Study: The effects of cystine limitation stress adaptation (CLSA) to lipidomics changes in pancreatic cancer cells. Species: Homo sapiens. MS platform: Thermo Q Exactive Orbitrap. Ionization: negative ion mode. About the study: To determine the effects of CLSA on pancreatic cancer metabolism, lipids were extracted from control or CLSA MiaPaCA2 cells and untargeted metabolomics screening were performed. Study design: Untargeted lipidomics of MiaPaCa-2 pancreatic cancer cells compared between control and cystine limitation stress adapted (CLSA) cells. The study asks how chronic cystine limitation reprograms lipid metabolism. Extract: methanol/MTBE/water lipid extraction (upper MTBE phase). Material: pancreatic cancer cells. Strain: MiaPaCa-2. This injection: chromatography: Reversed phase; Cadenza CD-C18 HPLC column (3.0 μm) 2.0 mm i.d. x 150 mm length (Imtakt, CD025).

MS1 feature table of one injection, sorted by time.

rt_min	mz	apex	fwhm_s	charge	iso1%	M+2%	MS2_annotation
23.91	922.6645	2.4e6	13	1	53	15
23.91	710.6343	1.5e6	13	1	39	-
23.91	871.6689	1.4e6	13	1	48	-
23.91	769.6283	9.7e5	13	-	-	-
23.91	317.1245	7.0e5	317	1	19	-	C14H21O8-
24.03	772.5914	3.0e6	20	1	52	16	C43H84NO8P [M-H]-
24.03	870.6291	1.8e6	13	1	53	12
24.03	880.6940	6.4e5	13	1	43	20
24.08	831.6639	1.6e7	13	1	52	15
24.08	808.6274	1.5e6	13	1	53	15
24.08	899.6526	1.1e6	13	1	46	-
24.14	637.5915	7.4e6	13	1	46	8
24.14	678.6085	6.0e6	16	1	46	12
24.14	1263.8346	1.2e6	16	1	74	-
24.14	782.6123	7.1e5	13	-	-	-
24.14	922.6981	7.0e5	13	1	65	21
24.19	654.5814	6.8e5	13	-	-	-
24.24	640.5912	2.0e6	16	1	44	10
24.29	797.3877	5.3e6	13	1	37	-
24.29	859.6973	4.1e6	16	1	51	14
24.35	828.6615	1.1e7	13	1	51	16
24.35	641.5388	2.9e6	13	1	45	-
24.35	844.6141	2.3e6	16	1	51	17
24.35	1030.7466	2.0e6	13	1	65	25
24.35	780.3980	1.7e6	13	1	37	-
24.35	676.6293	1.2e6	13	1	47	11
24.35	896.6481	1.0e6	19	1	48	15
24.35	743.6107	8.2e5	13	-	-	-
24.41	248.9607	6.0e5	65	-	-	-
24.46	871.6977	3.4e6	15	1	54	15
24.46	1166.7820	7.4e5	15	1	73	24
24.46	180.9740	6.6e5	220	-	-	-
24.51	652.5911	2.7e6	15	1	40	10
24.51	812.6226	7.4e5	15	1	59	23
24.51	678.6087	7.1e5	12	-	-	-
24.51	896.6820	5.8e5	15	1	58	-
24.55	856.6947	5.8e5	15	-	-	-
24.71	1004.7319	1.7e6	17	1	60	-
24.71	846.6652	1.4e6	25	1	51	16
24.71	964.7085	5.9e5	13	1	72	-
24.77	868.6952	1.7e6	13	1	62	-
24.77	833.6799	8.7e5	13	1	53	14	SM 40:0;O2, C45H93N2O6P [M+HCOO]-
24.88	845.6820	5.1e6	15	1	53	17
24.88	914.6916	2.6e6	15	1	58	21	C50H96NO8P [M+HCOO]-
24.88	1206.8118	1.8e6	13	1	73	27
24.88	820.6469	1.7e6	15	1	61	14
24.88	756.5967	7.8e5	23	1	43	-
24.88	874.6403	7.3e5	13	-	-	-
24.98	692.6238	1.0e8	13	1	48	13	C43H82NO5-
24.98	760.6130	3.7e6	13	1	51	10
24.98	709.6138	3.0e6	17	1	49	13
24.98	646.6107	1.4e6	13	1	55	-	C42H80NO3-
24.98	1341.2430	1.2e6	10	-	-	-
24.98	792.6771	8.5e5	17	1	39	-
24.98	874.7052	7.2e5	10	1	76	-
25.01	888.6756	1.6e6	17	1	56	15
25.01	682.5959	9.0e5	13	-	-	-
25.05	718.6393	2.8e6	17	1	48	14
25.05	758.6120	1.9e6	20	1	50	-
25.11	1221.8256	8.8e5	12	-	-	-
25.11	940.7090	5.8e5	27	1	65	-
25.16	1044.7619	3.6e6	13	1	67	25
25.16	842.6795	3.2e6	13	1	50	-	C47H91NO8 [M+HCOO]-
25.22	1180.7975	1.0e7	16	1	68	28
25.22	1248.7851	9.9e5	16	1	68	-	C62H115NNaO22-
25.27	826.6374	7.6e6	13	1	57	17	PE 42:2, C47H90NO8P [M-H]-
25.27	231.9320	1.0e6	13	-	-	-
25.27	235.9264	7.6e5	25	-	-	-
25.33	666.6064	4.7e7	15	1	44	11
25.33	885.7127	6.6e6	12	1	57	20
25.33	766.6617	6.1e5	15	1	40	-
25.38	683.5987	2.6e6	15	1	44	-
25.38	734.5953	2.1e6	15	1	42	-
25.38	850.6397	1.6e6	12	-	-	-
25.38	852.6548	1.2e6	12	1	54	14
25.38	876.6548	7.9e5	12	-	-	-
25.38	656.5781	6.6e5	15	-	-	-
25.47	1018.7469	2.9e7	12	1	62	22
25.47	818.4691	2.7e6	12	1	36	-
25.47	1086.7350	2.6e6	12	1	64	-
25.53	882.7099	6.3e6	13	1	54	-
25.53	694.6393	4.5e6	13	1	48	-
25.58	800.6225	5.2e6	12	1	48	14
25.64	859.6974	5.2e7	14	1	55	17
25.64	927.6837	2.8e6	14	1	53	16
25.64	799.6676	1.0e6	11	-	-	-
25.67	817.6549	9.0e6	11	1	60	19
25.71	706.6394	8.2e6	14	1	46	12
25.77	826.6371	7.3e5	14	1	46	-	PE 42:2, C47H90NO8P [M-H]-
25.82	856.6948	6.6e7	13	1	56	17
25.82	668.6221	7.0e6	13	1	45	11
25.82	924.6802	3.6e6	13	1	59	14
25.82	825.4185	3.2e6	13	1	39	-
25.82	872.6445	2.5e6	13	1	50	13
25.82	771.6435	2.1e6	13	1	49	-
25.82	712.6500	1.6e6	13	1	50	-
25.82	900.7117	1.2e6	13	1	41	-
25.82	873.6849	1.2e6	10	-	-	-
25.82	846.6665	7.6e5	13	1	59	27
25.82	810.6878	6.7e5	13	-	-	-
25.88	874.6951	2.6e6	19	1	64	14
25.88	808.4290	1.4e6	12	1	39	-
25.88	840.6557	1.3e6	12	1	49	-
25.88	1194.8123	6.8e5	12	1	77	-
25.93	669.5698	6.8e6	12	1	48	-
25.93	686.5616	6.0e5	9	1	41	-
25.97	680.6241	2.0e7	12	1	45	11
25.97	248.9606	8.2e5	69	-	-	-
26.02	697.6140	1.0e6	12	-	-	-
26.08	678.6450	2.6e6	13	1	44	9
26.08	1032.7624	1.5e6	13	1	55	-
26.13	942.7249	2.9e6	16	1	62	20
26.13	861.7131	1.0e6	13	1	54	-
26.13	652.6275	9.5e5	13	-	-	-
26.13	710.6317	9.4e5	19	-	-	-
26.13	814.6373	9.2e5	13	1	53	-
26.19	873.7131	2.0e6	15	-	-	-
26.19	848.6810	1.2e6	13	1	63	-
26.24	916.7064	3.1e6	19	1	57	20
26.24	858.7107	6.6e5	12	-	-	-
26.29	720.6548	1.9e7	12	1	51	14
26.29	737.6447	1.3e6	12	1	40	-
26.29	788.6438	9.8e5	12	-	-	-
26.33	870.7102	2.4e6	12	1	60	17
26.33	1208.8278	1.2e6	12	-	-	-
26.39	854.6708	5.5e6	11	1	57	-
26.39	682.6397	1.0e6	16	-	-	-
26.48	694.6393	1.5e8	10	1	48	12
26.48	762.6284	4.3e6	10	1	48	10
26.48	1344.2723	2.6e6	7	1	113	-
26.48	648.6275	2.0e6	7	1	47	-
26.48	684.6107	1.1e6	15	1	38	-
26.48	808.6180	7.0e5	7	1	27	-
26.48	890.6906	6.2e5	14	1	64	-
26.52	711.6292	3.4e6	12	1	53	11
26.52	1046.7770	3.1e6	9	1	61	19	C56H107NO13 [M+HCOO]-
26.56	828.6529	1.2e7	13	1	55	16	PE 42:1, C47H92NO8P [M-H]-
26.56	846.5023	1.8e6	10	-	-	-
26.64	887.7286	3.0e6	11	1	55	-
26.75	884.7257	5.9e6	13	1	54	-
26.81	696.6553	3.9e6	13	1	48	-	C43H86NO5-
26.81	853.4520	3.0e6	10	-	-	-
26.81	902.7271	1.3e6	13	1	57	11
26.81	836.4622	9.1e5	13	-	-	-
26.86	708.6550	6.1e6	10	1	48	12
26.92	1369.9160	1.1e6	10	1	80	-
26.92	842.6712	7.6e5	13	1	58	-
26.92	970.7551	6.8e5	12	1	53	-
26.97	680.6605	3.4e6	9	1	46	-
26.97	876.7124	7.5e5	12	1	55	18
26.97	1395.9302	6.2e5	9	-	-	-
27.06	944.7403	1.7e6	10	1	63	19
27.14	918.7220	1.3e6	12	1	53	-
27.20	722.6705	1.6e7	12	1	53	14
27.20	856.6865	3.3e6	12	1	58	-
27.30	1371.9319	2.2e6	11	1	83	36
27.30	1397.9458	1.6e6	10	1	74	32
27.42	864.4928	1.1e6	12	-	-	-
27.42	231.9320	8.5e5	28	-	-	-
27.53	257.9393	7.2e5	63	-	-	-
27.62	1399.9614	1.4e6	11	-	-	-
27.65	1373.9472	9.9e5	10	1	85	41
27.65	712.4905	7.6e5	8	2	109	-
27.85	231.9320	8.8e5	42	-	-	-
27.90	892.5237	1.0e6	10	1	42	-
28.01	1375.9628	7.3e5	10	1	76	-
28.48	903.7715	1.0e6	10	1	61	20
28.52	877.7565	8.0e5	8	1	58	-
28.86	905.7872	5.9e5	9	-	-	-
29.80	146.9669	6.9e5	23	-	-	-
31.97	158.9763	2.0e6	75	-	-	-
32.11	145.0519	8.7e5	10	-	-	-
32.18	332.9222	6.6e5	48	-	-	-
32.22	248.9606	5.2e6	49	1	5	-
32.22	316.9482	4.7e6	47	1	6	3
32.22	384.9358	3.0e6	49	1	7	4
32.22	452.9233	2.7e6	49	1	8	5
32.22	520.9103	1.9e6	47	1	8	-
32.22	588.8988	1.5e6	44	-	-	-
32.22	656.8875	9.5e5	40	-	-	-
32.22	724.8762	6.4e5	40	1	15	-
32.29	468.8971	5.8e5	45	1	8	-
32.50	231.9320	7.9e5	8	-	-	-
